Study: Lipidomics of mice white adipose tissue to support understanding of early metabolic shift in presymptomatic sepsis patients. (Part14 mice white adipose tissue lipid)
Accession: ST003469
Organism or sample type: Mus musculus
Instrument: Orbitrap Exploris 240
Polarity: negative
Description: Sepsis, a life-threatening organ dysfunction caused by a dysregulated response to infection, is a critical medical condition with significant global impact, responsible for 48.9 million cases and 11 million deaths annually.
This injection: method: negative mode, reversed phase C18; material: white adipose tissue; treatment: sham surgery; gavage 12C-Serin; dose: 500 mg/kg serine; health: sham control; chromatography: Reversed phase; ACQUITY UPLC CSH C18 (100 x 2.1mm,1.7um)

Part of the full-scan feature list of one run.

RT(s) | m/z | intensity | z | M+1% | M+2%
827 | 790.400 | 6.2e5 | 1 | 41 | 58
827 | 1146.097 | 3.8e5 | 1 | 98 | 59
827 | 781.504 | 2.5e5 | - | - | -
827 | 225.897 | 2.2e5 | - | - | -
827 | 229.921 | 2.2e5 | - | - | -
827 | 1266.143 | 2.2e5 | 1 | 65 | -
827 | 1193.098 | 2.0e5 | 1 | 89 | 36
827 | 241.946 | 1.6e5 | - | - | -
827 | 299.002 | 1.5e5 | - | - | -
827 | 232.915 | 1.0e5 | - | - | -
827 | 238.932 | 1.0e5 | - | - | -
827 | 644.850 | 1.0e5 | - | - | -
827 | 488.828 | 1.0e5 | - | - | -
827 | 257.819 | 9.2e4 | - | - | -
827 | 803.378 | 8.8e4 | - | - | -
828 | 949.162 | 5.8e5 | - | - | -
828 | 950.164 | 5.7e5 | 1 | 86 | 48
828 | 1039.214 | 3.2e5 | 1 | 92 | 96
828 | 878.126 | 2.1e5 | 1 | 80 | -
828 | 217.866 | 1.7e5 | - | - | -
828 | 368.889 | 1.4e5 | - | - | -
828 | 1075.187 | 1.2e5 | 1 | 84 | -
828 | 452.922 | 1.1e5 | - | - | -
828 | 255.822 | 1.1e5 | - | - | -
828 | 777.530 | 1.1e5 | - | - | -
828 | 299.866 | 1.0e5 | - | - | -
828 | 207.837 | 2.9e5 | - | - | -
828 | 1174.109 | 1.5e5 | 1 | 75 | 96
828 | 1077.188 | 1.4e5 | 1 | 64 | -
828 | 231.917 | 1.4e5 | - | - | -
828 | 271.921 | 1.3e5 | - | - | -
828 | 494.106 | 1.1e5 | - | - | -
829 | 638.573 | 4.6e5 | 1 | 42 | -
829 | 205.840 | 2.6e5 | - | - | -
829 | 628.544 | 1.5e5 | - | - | -
829 | 1323.106 | 1.3e5 | 1 | 118 | 105
829 | 616.224 | 1.2e5 | - | - | -
829 | 209.834 | 1.1e5 | - | - | -
829 | 341.049 | 1.0e5 | - | - | -
829 | 221.889 | 9.8e4 | - | - | -
830 | 263.889 | 1.9e5 | - | - | -
830 | 655.562 | 1.2e5 | - | - | -
830 | 1161.159 | 1.0e5 | 1 | 62 | -
830 | 618.222 | 8.7e4 | - | - | -
830 | 1091.222 | 6.7e5 | 1 | 96 | -
830 | 1173.226 | 3.4e5 | 1 | 51 | -
830 | 1388.004 | 3.4e5 | 1 | 121 | -
830 | 1060.242 | 2.5e5 | - | - | -
830 | 1330.037 | 2.0e5 | 1 | 107 | 87
830 | 1102.254 | 2.0e5 | 1 | 89 | 52
830 | 1379.108 | 1.9e5 | 1 | 123 | -
830 | 1144.133 | 1.9e5 | - | - | -
830 | 1379.977 | 1.7e5 | 1 | 78 | 68
830 | 804.105 | 1.2e5 | - | - | -
830 | 1328.033 | 1.2e5 | 1 | 121 | -
830 | 1338.068 | 1.1e5 | 1 | 110 | 108
830 | 492.109 | 1.1e5 | - | - | -
830 | 1102.182 | 1.0e5 | - | - | -
830 | 568.088 | 8.7e4 | - | - | -
831 | 1398.036 | 2.0e5 | 1 | 130 | -
831 | 461.116 | 1.9e5 | 1 | 42 | 43
831 | 1247.218 | 1.7e5 | 1 | 116 | -
831 | 1122.239 | 1.6e5 | - | - | -
831 | 894.157 | 9.5e4 | - | - | -
831 | 1126.209 | 8.9e4 | - | - | -
831 | 622.578 | 8.7e4 | - | - | -
832 | 1249.215 | 2.5e5 | 1 | 86 | 46
832 | 261.892 | 2.7e5 | - | - | -
832 | 806.387 | 1.8e5 | - | - | -
832 | 1265.233 | 1.8e5 | 1 | 126 | -
832 | 808.385 | 1.4e5 | 1 | 53 | -
832 | 737.594 | 1.1e5 | - | - | -
832 | 297.869 | 1.0e5 | - | - | -
832 | 735.558 | 9.7e4 | - | - | -
833 | 219.845 | 3.5e5 | - | - | -
833 | 215.868 | 2.4e5 | - | - | -
833 | 303.939 | 1.2e5 | - | - | -
833 | 219.892 | 1.1e5 | - | - | -
834 | 707.594 | 4.2e5 | 1 | 42 | -
834 | 1206.095 | 1.6e5 | 1 | 58 | -
834 | 680.575 | 6.0e5 | 1 | 63 | -
835 | 1389.171 | 2.6e5 | - | - | -
835 | 446.905 | 2.4e5 | - | - | -
835 | 1354.176 | 2.0e5 | - | - | -
835 | 1373.178 | 1.3e5 | - | - | -
835 | 356.923 | 9.2e4 | - | - | -
836 | 1273.305 | 7.6e5 | 1 | 106 | 87
836 | 664.588 | 7.4e5 | 1 | 54 | -
836 | 1038.234 | 3.7e5 | - | - | -
836 | 1037.235 | 3.0e5 | - | - | -
836 | 1011.200 | 2.7e5 | 1 | 82 | 106
836 | 609.558 | 2.3e5 | - | - | -
836 | 654.559 | 2.1e5 | - | - | -
836 | 1100.270 | 1.7e5 | - | - | -
836 | 805.105 | 1.4e5 | - | - | -
836 | 871.689 | 1.3e5 | - | - | -
836 | 1097.201 | 7.3e5 | - | - | -
836 | 952.233 | 6.7e5 | 1 | 56 | 38
836 | 521.082 | 5.7e5 | 1 | 42 | -
836 | 951.234 | 5.7e5 | - | - | -
836 | 1039.232 | 5.5e5 | 1 | 52 | -
836 | 913.662 | 4.5e5 | - | - | -
836 | 789.144 | 4.2e5 | - | - | -
836 | 203.074 | 3.3e5 | - | - | -
836 | 201.071 | 3.2e5 | - | - | -
836 | 227.493 | 2.8e5 | - | - | -
836 | 1364.141 | 2.5e5 | 1 | 103 | 101
836 | 1386.173 | 2.4e5 | 1 | 88 | -
836 | 791.143 | 2.3e5 | - | - | -
836 | 1380.215 | 2.2e5 | - | - | -
836 | 1325.182 | 1.9e5 | - | - | -
836 | 1399.214 | 1.7e5 | - | - | -
836 | 326.187 | 1.5e5 | - | - | -
836 | 935.111 | 1.4e5 | - | - | -
836 | 581.526 | 1.3e5 | - | - | -
836 | 576.863 | 1.3e5 | - | - | -
837 | 1154.185 | 5.3e5 | 1 | 56 | -
837 | 1151.189 | 4.7e5 | - | - | -
837 | 1101.258 | 2.8e5 | - | - | -
837 | 1103.253 | 2.8e5 | - | - | -
837 | 981.648 | 1.8e5 | - | - | -
837 | 1360.297 | 1.8e5 | 1 | 134 | -
837 | 729.177 | 1.4e5 | - | - | -
837 | 1388.173 | 2.9e5 | - | - | -
837 | 1351.174 | 2.7e5 | 1 | 82 | 47
837 | 1390.170 | 2.2e5 | - | - | -
838 | 1179.177 | 4.9e5 | - | - | -
838 | 1304.216 | 1.1e5 | - | - | -
839 | 1183.268 | 6.9e5 | 1 | 97 | 84
839 | 1202.193 | 5.9e5 | - | - | -
839 | 1212.221 | 1.9e5 | 1 | 91 | 91
839 | 1282.096 | 1.8e5 | - | - | -
839 | 1184.133 | 5.9e5 | 1 | 78 | 82
839 | 1277.100 | 3.8e5 | - | - | -
839 | 1182.131 | 3.6e5 | 1 | 99 | -
839 | 1216.242 | 9.7e4 | - | - | -
840 | 1210.103 | 1.6e5 | - | - | -
840 | 1209.104 | 9.6e4 | - | - | -
840 | 858.668 | 8.9e4 | - | - | -
841 | 1381.218 | 1.2e5 | 1 | 82 | 52
841 | 1321.143 | 1.4e5 | 1 | 71 | -
841 | 1319.141 | 1.0e5 | 1 | 96 | -
841 | 265.148 | 9.3e4 | - | - | -
841 | 803.106 | 8.9e4 | - | - | -
842 | 1144.133 | 7.7e5 | 1 | 114 | -
842 | 1120.242 | 5.6e5 | 1 | 62 | 42
842 | 1330.036 | 5.6e5 | 1 | 91 | 82
842 | 507.121 | 4.8e5 | 1 | 44 | 27
842 | 1126.209 | 3.5e5 | 1 | 84 | 57
842 | 1328.039 | 3.3e5 | 1 | 109 | -
842 | 1234.262 | 2.0e5 | 1 | 121 | 79
842 | 1338.068 | 1.7e5 | 1 | 91 | -
842 | 995.077 | 1.6e5 | 1 | 92 | 104
842 | 371.901 | 1.5e5 | - | - | -
842 | 1320.006 | 1.4e5 | 1 | 94 | 96
842 | 1233.268 | 1.2e5 | - | - | -
842 | 1324.008 | 1.1e5 | - | - | -
842 | 256.955 | 1.1e5 | - | - | -
842 | 1354.112 | 1.0e5 | - | - | -
842 | 627.559 | 1.0e5 | - | - | -
842 | 512.166 | 9.7e4 | - | - | -
842 | 1302.226 | 9.2e4 | - | - | -
842 | 305.936 | 8.8e4 | - | - | -
843 | 637.589 | 3.4e5 | 1 | 40 | -
843 | 1125.208 | 2.9e5 | - | - | -
843 | 1114.227 | 1.3e5 | - | - | -
843 | 259.934 | 1.1e5 | - | - | -
843 | 1266.066 | 1.0e5 | 1 | 60 | -
843 | 1014.199 | 9.6e4 | - | - | -
843 | 1379.217 | 9.4e4 | - | - | -
843 | 303.939 | 1.5e5 | - | - | -
843 | 654.579 | 1.2e5 | - | - | -
844 | 789.144 | 4.4e5 | 1 | 66 | 51
844 | 1206.260 | 3.6e5 | 1 | 111 | 67
844 | 219.892 | 1.2e5 | - | - | -
844 | 255.822 | 9.3e4 | - | - | -
845 | 221.842 | 1.9e5 | - | - | -
845 | 720.371 | 2.9e5 | 1 | 38 | -
845 | 341.049 | 1.0e5 | - | - | -
846 | 1270.071 | 2.7e5 | 1 | 79 | 84
846 | 1268.070 | 1.7e5 | 1 | 113 | -
847 | 1206.099 | 3.4e5 | 1 | 82 | 65
847 | 1151.193 | 3.0e5 | - | - | -
847 | 1214.128 | 3.0e5 | 1 | 99 | 103
847 | 1204.099 | 2.6e5 | 1 | 103 | -
847 | 1185.181 | 1.5e5 | 1 | 93 | 96
847 | 210.950 | 1.0e5 | - | - | -
847 | 1229.204 | 5.3e5 | 1 | 107 | 95
847 | 1153.193 | 5.3e5 | 1 | 75 | 62
847 | 1148.142 | 4.6e5 | 1 | 113 | -
847 | 1152.195 | 3.8e5 | - | - | -
847 | 1139.240 | 2.3e5 | 1 | 107 | 90
847 | 935.112 | 1.1e5 | 1 | 81 | 82
847 | 1122.204 | 9.1e4 | - | - | -
847 | 1182.204 | 8.7e4 | 1 | 86 | -
848 | 1150.137 | 7.8e5 | 1 | 53 | 42
848 | 1099.199 | 3.4e5 | - | - | -
848 | 1140.108 | 3.3e5 | 1 | 70 | 66
848 | 1097.206 | 3.1e5 | - | - | -
848 | 1179.195 | 2.1e5 | - | - | -
